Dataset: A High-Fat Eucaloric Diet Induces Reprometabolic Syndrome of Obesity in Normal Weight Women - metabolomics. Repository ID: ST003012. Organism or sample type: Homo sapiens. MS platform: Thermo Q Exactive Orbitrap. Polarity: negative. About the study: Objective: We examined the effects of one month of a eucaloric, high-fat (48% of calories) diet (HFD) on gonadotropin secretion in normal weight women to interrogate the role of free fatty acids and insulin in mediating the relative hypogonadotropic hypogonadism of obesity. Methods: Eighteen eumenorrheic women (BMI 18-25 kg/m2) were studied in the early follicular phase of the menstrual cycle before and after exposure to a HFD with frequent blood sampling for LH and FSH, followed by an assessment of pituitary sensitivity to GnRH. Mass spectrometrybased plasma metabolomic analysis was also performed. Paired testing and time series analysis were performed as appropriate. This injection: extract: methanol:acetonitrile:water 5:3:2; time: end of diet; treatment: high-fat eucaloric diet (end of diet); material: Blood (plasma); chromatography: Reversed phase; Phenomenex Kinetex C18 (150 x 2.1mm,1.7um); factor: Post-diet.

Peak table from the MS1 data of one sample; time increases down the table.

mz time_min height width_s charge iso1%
138.889 0.60 1.6e5 2 - -
90.018 0.60 1.6e5 2 - -
134.035 0.60 1.6e5 4 - -
100.003 0.60 1.5e5 3 - -
73.028 0.60 1.5e5 2 - -
96.008 0.60 1.5e5 6 - -
158.978 0.60 1.4e5 2 - -
148.051 0.60 1.4e5 5 - -
459.913 0.60 1.3e5 1 - -
172.993 0.60 1.3e5 1 - -
123.055 0.60 1.3e5 3 - -
187.009 0.60 1.2e5 1 - -
121.039 0.60 1.2e5 4 - -
65.013 0.60 1.1e5 4 - -
143.045 0.60 1.1e5 6 - -
110.023 0.60 1.1e5 4 - -
138.030 0.60 1.0e5 5 - -
215.936 0.60 1.0e5 1 - -
125.000 0.60 1.0e5 1 - -
155.045 0.60 9.9e4 3 - -
241.974 0.60 9.8e4 1 - -
142.050 0.60 9.5e4 2 - -
127.014 0.60 9.5e4 6 - -
257.984 0.60 9.3e4 1 - -
443.921 0.60 9.1e4 4 - -
112.039 0.60 8.3e4 4 - -
101.034 0.60 7.9e4 2 - -
139.050 0.60 7.6e4 6 - -
152.883 0.60 7.4e4 1 - -
169.951 0.60 7.3e4 1 - -
104.952 0.60 6.6e4 1 - -
120.055 0.60 6.4e4 2 - -
150.066 0.60 6.2e4 2 - -
345.964 0.60 6.1e4 1 - -
65.997 0.60 6.0e4 4 - -
185.962 0.60 5.5e4 1 - -
99.007 0.60 5.3e4 3 - -
161.008 0.60 5.2e4 2 - -
94.003 0.60 4.1e4 1 - -
146.982 0.60 3.9e5 1 - -
135.970 0.60 3.6e5 1 - -
157.061 0.60 2.3e5 3 - -
157.011 0.60 2.1e5 1 - -
177.033 0.60 2.1e5 1 - -
260.024 0.60 1.5e5 1 - -
73.969 0.60 1.4e5 1 - -
171.077 0.60 1.4e5 2 - -
201.038 0.60 1.1e5 1 - -
209.045 0.60 1.0e5 2 - -
118.040 0.60 5.6e4 6 - -
120.019 0.60 5.6e4 1 - -
189.087 0.60 5.1e4 1 - -
321.966 0.61 2.2e5 2 - -
181.050 0.61 1.5e5 1 - -
194.045 0.61 8.4e4 1 - -
144.011 0.61 4.6e4 1 - -
105.959 0.61 4.4e4 2 - -
172.957 0.61 3.4e5 2 - -
160.892 0.61 3.2e5 22 - -
194.905 0.61 2.5e5 2 - -
260.999 0.61 1.1e5 1 - -
84.989 0.61 9.9e4 2 - -
383.967 0.61 8.0e4 3 - -
323.963 0.61 7.0e4 2 - -
195.905 0.61 4.6e4 2 - -
239.871 0.61 3.3e4 2 - -
164.956 0.61 3.0e4 2 - -
76.968 0.62 9.5e4 2 - -
95.979 0.62 9.4e4 2 - -
150.022 0.62 8.2e4 2 - -
84.950 0.62 4.7e4 2 - -
236.870 0.62 4.0e4 1 - -
154.946 0.62 3.6e4 2 - -
173.957 0.62 3.2e4 1 - -
121.028 0.63 3.3e5 4 - -
230.992 0.63 6.8e4 2 - -
203.020 0.63 3.4e5 2 - -
243.039 0.63 1.5e5 2 - -
181.965 0.63 9.2e4 2 - -
493.073 0.63 8.4e4 2 - -
292.059 0.63 7.6e4 1 - -
79.956 0.63 6.2e4 2 - -
274.141 0.63 5.2e4 2 - -
411.004 0.63 5.0e4 2 - -
144.029 0.63 3.0e4 5 - -
172.022 0.63 2.9e4 2 - -
304.071 0.64 3.9e5 2 - -
432.059 0.64 3.6e5 2 1 12
85.028 0.64 3.3e5 1 - -
313.113 0.64 3.0e5 2 - -
213.049 0.64 2.8e5 3 - -
167.043 0.64 2.3e5 3 - -
146.058 0.64 2.1e5 2 - -
205.017 0.64 1.3e5 2 - -
347.108 0.64 7.6e4 2 - -
395.097 0.64 7.3e4 2 - -
210.065 0.64 6.9e4 2 - -
232.047 0.64 5.4e4 2 - -
265.021 0.64 5.3e4 2 - -
320.158 0.64 5.2e4 1 - -
182.986 0.64 4.9e4 2 - -
272.087 0.64 4.5e4 2 - -
148.060 0.64 4.0e4 3 - -
214.048 0.64 3.5e4 2 - -
254.088 0.64 3.5e5 2 - -
120.011 0.64 2.9e5 2 - -
323.110 0.64 2.8e5 2 - -
95.012 0.64 2.6e5 2 - -
300.076 0.64 1.4e5 2 - -
99.007 0.64 1.4e5 2 - -
99.044 0.64 7.5e4 2 - -
249.020 0.64 6.7e4 2 - -
152.001 0.64 6.2e4 3 - -
222.062 0.64 5.4e4 2 - -
253.056 0.64 4.7e4 2 - -
175.024 0.65 3.8e5 2 - -
213.017 0.65 3.5e5 2 - -
125.023 0.65 3.3e5 2 - -
130.050 0.65 2.7e5 2 - -
247.023 0.65 2.5e5 2 - -
193.035 0.65 2.4e5 2 - -
141.018 0.65 1.9e5 2 - -
357.104 0.65 1.8e5 2 - -
165.040 0.65 1.8e5 3 - -
353.062 0.65 1.5e5 1 2 43
344.075 0.65 1.5e5 1 - -
434.107 0.65 1.4e5 2 - -
254.044 0.65 1.3e5 2 - -
83.012 0.65 1.2e5 2 - -
87.044 0.65 1.1e5 2 - -
299.098 0.65 1.1e5 2 - -
237.061 0.65 9.6e4 1 - -
218.067 0.65 8.8e4 2 - -
271.067 0.65 8.8e4 2 - -
186.038 0.65 8.5e4 2 - -
97.028 0.65 7.7e4 2 - -
302.101 0.65 7.2e4 2 - -
204.981 0.65 6.9e4 2 - -
107.034 0.65 6.7e4 3 - -
443.593 0.65 6.0e4 1 2 53
296.099 0.65 5.4e4 2 - -
283.104 0.65 4.9e4 2 - -
307.115 0.65 4.6e4 2 - -
282.083 0.65 4.5e4 1 - -
461.086 0.65 4.4e4 2 - -
187.022 0.65 4.0e4 4 - -
226.056 0.65 3.8e4 2 - -
321.081 0.65 3.8e4 4 - -
116.045 0.65 3.7e4 1 - -
550.048 0.65 2.3e4 2 - -
92.973 0.65 2.1e4 10 - -
181.071 0.65 3.6e5 2 - -
102.055 0.65 2.1e5 2 - -
381.102 0.65 9.5e4 2 - -
144.065 0.65 8.7e4 2 - -
282.120 0.65 8.7e4 1 - -
157.036 0.65 7.5e4 1 - -
139.000 0.65 7.5e4 5 - -
261.979 0.65 7.4e4 2 - -
151.060 0.65 7.2e4 2 - -
201.038 0.65 6.9e4 5 - -
443.093 0.65 6.4e4 2 - -
261.059 0.65 6.3e4 2 - -
296.992 0.65 5.8e4 2 - -
275.018 0.65 5.3e4 2 - -
355.136 0.65 4.5e4 2 - -
247.044 0.65 3.8e4 5 - -
207.050 0.65 3.3e4 2 - -
321.947 0.65 3.3e4 1 - -
242.076 0.65 3.1e4 2 - -
366.109 0.66 1.1e5 2 - -
198.049 0.66 9.0e4 1 - -
304.000 0.66 7.3e4 8 - -
188.020 0.66 7.2e4 1 - -
241.999 0.66 7.1e4 7 - -
132.065 0.66 6.8e4 2 - -
89.042 0.66 5.5e4 3 - -
547.169 0.66 5.2e4 2 - -
237.015 0.66 4.9e4 4 - -
417.060 0.66 3.7e4 2 - -
193.023 0.66 3.4e4 6 - -
242.052 0.66 3.1e4 2 - -
488.035 0.66 2.9e4 4 - -
223.082 0.66 3.3e5 2 - -
151.039 0.66 1.9e5 2 - -
196.074 0.66 1.3e5 2 - -
220.119 0.66 1.3e5 2 - -
162.076 0.66 1.0e5 2 - -
340.162 0.66 9.5e4 1 - -
198.071 0.66 4.0e4 1 - -
151.025 0.67 1.3e5 2 - -
199.037 0.67 6.3e4 2 - -
205.052 0.67 5.7e4 3 - -
222.098 0.67 4.7e4 2 - -
203.001 0.68 3.1e5 1 - -
279.039 0.68 2.1e5 1 - -
157.086 0.68 1.6e5 2 - -
184.058 0.68 1.3e5 1 - -
328.108 0.68 1.1e5 1 - -
143.070 0.68 1.0e5 2 - -
137.023 0.68 9.5e4 1 - -
134.027 0.68 8.5e4 1 - -
145.086 0.68 7.6e4 2 - -
245.078 0.68 7.4e4 2 - -
93.033 0.68 6.5e4 1 - -
165.055 0.68 4.2e4 2 - -
155.070 0.68 3.7e4 3 - -
289.068 0.68 1.8e5 1 - -
171.102 0.68 1.2e5 2 - -
248.054 0.68 1.1e5 1 - -
159.102 0.68 9.6e4 1 - -
197.067 0.68 7.8e4 1 - -
202.048 0.68 7.1e4 2 - -
238.025 0.68 6.8e4 1 - -
101.059 0.68 6.2e4 12 - -
101.932 0.68 4.8e4 3 - -
144.915 0.68 3.5e4 6 - -
334.126 0.68 3.4e4 2 - -
165.018 0.68 3.1e4 4 - -
122.024 0.68 3.0e4 40 - -
169.061 0.68 2.7e4 7 - -
129.066 0.68 2.5e4 7 - -
187.905 0.68 2.5e4 5 - -
127.000 0.69 2.9e5 6 - -
141.016 0.69 2.8e5 4 - -
171.946 0.69 2.0e5 4 - -
115.075 0.69 1.4e5 4 - -
134.046 0.69 1.2e5 3 - -
153.016 0.69 1.0e5 5 - -
171.047 0.69 8.7e4 3 - -
283.030 0.69 6.6e4 3 - -
131.943 0.69 6.5e4 3 - -
93.000 0.69 4.2e4 2 - -
154.927 0.69 3.5e4 5 - -
118.968 0.69 2.8e4 3 - -
128.949 0.69 2.3e4 2 - -
235.064 0.69 2.2e4 3 - -
79.029 0.69 1.9e4 40 - -
143.915 0.70 3.7e5 5 - -
159.893 0.70 3.2e5 22 - -
331.995 0.70 2.2e5 9 1 12
164.895 0.70 1.8e5 20 - -
161.893 0.70 1.8e5 22 - -
150.889 0.70 1.7e5 9 - -
381.978 0.70 1.5e5 10 - -
160.935 0.70 1.5e5 5 - -
346.011 0.70 1.3e5 9 - -
313.053 0.70 1.3e5 3 - -
283.994 0.70 1.2e5 9 - -
285.002 0.70 9.8e4 9 - -
116.971 0.70 7.5e4 6 - -
158.978 0.70 6.7e4 20 - -
403.926 0.70 5.9e4 7 - -
152.886 0.70 5.4e4 8 - -
509.094 0.70 5.2e4 6 - -
294.994 0.70 5.1e4 3 - -
142.995 0.70 4.8e4 5 - -
159.938 0.70 4.1e4 4 - -
196.894 0.70 4.0e4 11 - -
319.008 0.70 3.9e4 4 - -
285.083 0.70 3.8e4 1 - -
171.910 0.70 3.7e4 5 - -
382.956 0.70 3.6e4 2 - -
546.040 0.70 3.4e4 2 - -
156.022 0.70 3.0e4 4 - -
128.971 0.70 2.9e4 3 - -
115.002 0.70 2.9e4 8 - -
176.993 0.70 2.8e4 3 - -
171.498 0.70 2.7e4 5 - -
245.028 0.70 2.6e4 3 - -
111.055 0.70 2.5e4 8 - -
342.998 0.70 2.5e4 4 - -
176.075 0.70 2.5e4 7 - -
132.945 0.70 2.4e4 7 - -
178.972 0.70 2.3e4 3 - -
136.897 0.70 2.0e4 17 - -
198.931 0.70 2.0e4 3 - -
113.059 0.70 1.8e4 6 - -
318.016 0.70 1.7e4 3 - -
315.051 0.70 1.5e4 2 - -
158.892 0.70 1.6e5 25 - -
323.963 0.70 2.6e4 4 - -
92.006 0.70 2.3e4 6 - -
125.071 0.70 2.1e4 5 - -
365.004 0.70 1.7e4 6 - -
121.030 0.70 1.3e4 3 - -
383.988 0.71 2.5e4 7 - -
325.982 0.71 2.1e4 5 - -
87.007 0.72 2.7e5 32 - -
138.986 0.72 3.5e4 4 - -
129.018 0.72 3.5e4 4 - -
238.913 0.72 2.7e4 5 - -
136.990 0.72 1.2e4 13 - -
108.995 0.73 2.5e5 6 - -
99.005 0.73 1.1e5 6 - -
94.924 0.73 3.4e4 6 - -
186.973 0.73 3.3e4 6 - -
368.985 0.73 2.7e4 7 - -
212.020 0.73 2.6e4 8 - -
144.974 0.73 2.0e4 7 - -
88.976 0.73 1.8e4 4 - -
109.995 0.73 1.6e4 3 - -
153.066 0.73 1.6e4 15 - -
134.959 0.73 1.3e4 7 - -
160.975 0.73 1.1e4 6 - -
118.898 0.73 6.4e4 9 - -
148.988 0.73 5.4e4 6 - -
198.954 0.73 4.8e4 12 - -
174.886 0.73 4.5e4 31 - -
197.054 0.73 3.8e4 8 - -
316.890 0.73 3.0e4 6 - -
351.013 0.73 2.5e4 6 - -
76.957 0.73 2.2e4 10 - -
118.950 0.73 2.2e4 6 - -
130.982 0.73 1.9e4 14 - -
369.983 0.73 1.9e4 5 - -
180.965 0.73 1.8e4 13 - -
130.928 0.73 1.6e4 38 - -
344.956 0.73 1.6e4 4 - -
152.970 0.73 1.5e4 11 - -
330.919 0.73 1.5e4 3 - -
173.081 0.73 1.5e4 5 - -
144.998 0.73 1.5e4 5 - -
276.932 0.73 1.4e4 2 - -
81.044 0.73 1.4e4 5 - -
446.929 0.73 1.2e4 6 - -
403.960 0.73 1.1e4 6 - -
74.960 0.74 6.8e4 11 - -
155.058 0.74 1.4e4 6 - -
170.936 0.74 1.2e4 4 - -
255.233 0.75 1.0e4 4 - -
96.976 0.75 1.0e5 6 - -
217.854 0.75 7.7e4 14 - -
108.055 0.75 1.8e4 38 - -
132.922 0.76 3.3e5 40 - -
216.853 0.76 3.2e5 36 - -
240.871 0.76 1.2e5 41 - -
85.039 0.76 1.2e5 10 - -
242.873 0.76 5.0e4 40 - -
236.870 0.76 4.6e4 15 - -
222.976 0.76 1.8e4 10 - -
98.043 0.76 1.5e4 13 - -
99.055 0.76 1.5e4 5 - -
273.891 0.76 1.4e4 8 - -
166.993 0.76 1.2e4 11 - -
89.013 0.76 1.1e4 5 - -
234.872 0.77 7.8e4 34 - -
133.922 0.77 3.8e4 13 - -
214.859 0.77 3.6e4 36 - -
218.852 0.77 2.1e4 9 - -
188.971 0.77 1.6e4 13 - -
199.851 0.77 1.4e4 16 - -
177.902 0.77 1.3e4 8 - -
161.056 0.77 1.0e4 4 - -
195.905 0.78 2.7e5 31 1 8
294.831 0.78 1.2e5 35 1 32
238.870 0.78 7.6e4 41 - -
237.871 0.78 7.3e4 40 - -
176.043 0.78 6.1e4 7 - -
196.902 0.78 5.5e4 15 - -
239.871 0.78 5.1e4 41 - -
200.858 0.78 4.3e4 36 - -
208.961 0.78 3.4e4 24 - -
210.900 0.78 3.0e4 12 - -
256.866 0.78 1.5e4 34 - -
192.911 0.78 8.8e4 35 - -
134.889 0.78 1.5e4 5 - -
176.894 0.78 1.5e4 13 - -
339.797 0.78 1.4e4 33 - -
336.796 0.78 1.3e4 31 - -
214.939 0.78 1.2e4 29 - -
272.861 0.78 1.2e4 13 - -
338.795 0.79 2.0e4 34 - -
190.888 0.79 1.5e4 32 - -
461.965 0.80 2.3e4 10 - -
93.008 0.80 2.1e4 2 - -
263.104 0.81 3.6e4 5 - -
150.961 0.81 1.0e4 3 - -
226.075 0.82 2.3e4 8 - -
334.798 0.82 1.9e4 34 - -
130.091 0.83 1.3e4 5 - -
464.973 0.83 1.0e4 4 - -
208.070 0.83 1.9e4 10 - -
236.065 0.83 1.9e4 13 - -
167.107 0.83 1.3e4 6 - -
226.036 0.83 1.2e4 10 - -
92.032 0.83 1.2e4 4 - -
118.926 0.84 2.2e5 17 - -
135.030 0.84 4.7e4 3 - -
115.002 0.84 1.9e4 3 - -
94.982 0.84 1.8e4 9 - -
93.008 0.85 3.1e4 2 - -
121.003 0.85 1.0e4 3 - -
96.983 0.86 3.0e4 33 - -
115.002 0.88 1.8e4 5 - -
254.865 0.88 1.2e4 21 - -
134.899 0.89 1.5e4 5 - -
93.008 0.90 3.3e4 3 - -
145.051 0.90 1.5e4 6 - -
208.934 0.90 2.5e4 29 - -
